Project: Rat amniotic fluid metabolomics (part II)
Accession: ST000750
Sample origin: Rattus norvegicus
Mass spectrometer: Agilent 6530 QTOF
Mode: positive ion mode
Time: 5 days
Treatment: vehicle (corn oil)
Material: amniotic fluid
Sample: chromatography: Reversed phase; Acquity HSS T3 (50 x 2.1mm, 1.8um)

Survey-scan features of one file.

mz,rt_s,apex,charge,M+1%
170.989,695,2.2e3,-,-
134.039,695,1.8e3,-,-
200.025,696,1.7e3,-,-
351.252,696,1.7e3,1,38
139.967,700,1.8e3,-,-
184.991,701,5.1e3,-,-
213.066,701,6.5e3,1,13
277.048,702,4.3e3,-,-
191.086,702,3.0e3,-,-
249.146,702,1.9e3,-,-
214.919,702,1.8e3,-,-
923.019,703,2.1e3,-,-
136.041,705,1.9e3,-,-
361.141,714,2.4e3,-,-
227.127,716,2.3e3,-,-
195.105,717,2.2e3,-,-
149.003,720,2.8e3,-,-
333.146,721,2.5e3,1,23
140.985,722,2.0e3,-,-
186.990,723,2.2e3,-,-
513.210,725,2.6e3,1,38
355.128,729,2.0e3,-,-
333.145,729,2.0e3,-,-
170.989,730,2.2e3,-,-
301.120,730,2.3e3,1,25
186.989,731,2.3e3,-,-
152.948,732,1.7e3,-,-
238.141,736,1.7e3,-,-
247.094,736,1.7e3,-,-
136.039,737,2.0e3,-,-
140.985,740,1.9e3,-,-
170.988,740,2.2e3,-,-
144.984,742,2.5e3,-,-
136.041,743,1.8e3,-,-
186.992,744,2.3e3,-,-
136.039,749,2.2e3,-,-
144.985,751,2.4e3,-,-
140.994,751,2.0e3,-,-
200.023,752,1.7e3,-,-
168.985,753,3.0e3,-,-
170.991,754,1.9e3,-,-
254.173,755,2.8e3,-,-
222.146,755,2.5e3,-,-
139.966,757,2.3e3,-,-
295.186,757,1.7e3,-,-
170.989,765,2.1e3,-,-
129.027,765,1.8e3,-,-
136.040,769,2.1e3,-,-
170.992,770,2.0e3,-,-
214.918,771,1.7e3,-,-
166.087,774,1.8e3,-,-
489.164,775,3.1e3,-,-
491.163,775,1.9e3,1,22
186.990,778,2.7e3,-,-
136.038,781,1.8e3,-,-
168.016,783,1.9e3,-,-
145.956,784,2.7e3,-,-
140.988,784,2.5e3,-,-
173.978,785,2.2e3,-,-
140.992,785,2.4e3,-,-
156.991,786,1.7e3,-,-
563.201,786,7.5e3,1,25
140.963,787,1.7e3,-,-
166.086,790,1.8e3,-,-
200.023,791,1.8e3,-,-
132.102,793,1.9e3,-,-
170.989,793,2.3e3,-,-
140.989,795,2.3e3,-,-
136.039,797,1.8e3,-,-
293.169,800,1.9e3,-,-
129.026,804,1.9e3,-,-
140.991,807,2.6e3,-,-
178.123,808,1.8e3,-,-
149.004,811,2.9e3,-,-
347.162,812,4.0e3,1,21
140.985,812,2.0e3,-,-
236.072,812,5.0e3,1,17
129.029,814,2.3e3,-,-
483.241,814,1.9e3,2,30
631.008,814,6.6e3,3,100
222.960,814,2.7e3,-,-
136.040,815,2.1e3,-,-
170.990,816,1.9e3,-,-
249.113,817,2.1e3,-,-
156.993,820,1.8e3,-,-
144.985,823,2.9e3,-,-
173.977,823,2.1e3,-,-
168.985,824,3.5e3,-,-
203.128,825,1.9e3,-,-
185.118,825,7.1e3,1,12
141.556,825,2.5e3,-,-
136.042,825,2.0e3,-,-
140.993,826,2.9e3,-,-
214.920,826,1.7e3,-,-
129.028,827,1.8e3,-,-
140.068,828,2.3e3,-,-
186.990,833,3.1e3,-,-
194.119,835,3.9e3,-,-
214.918,835,1.8e3,-,-
144.985,836,2.6e3,-,-
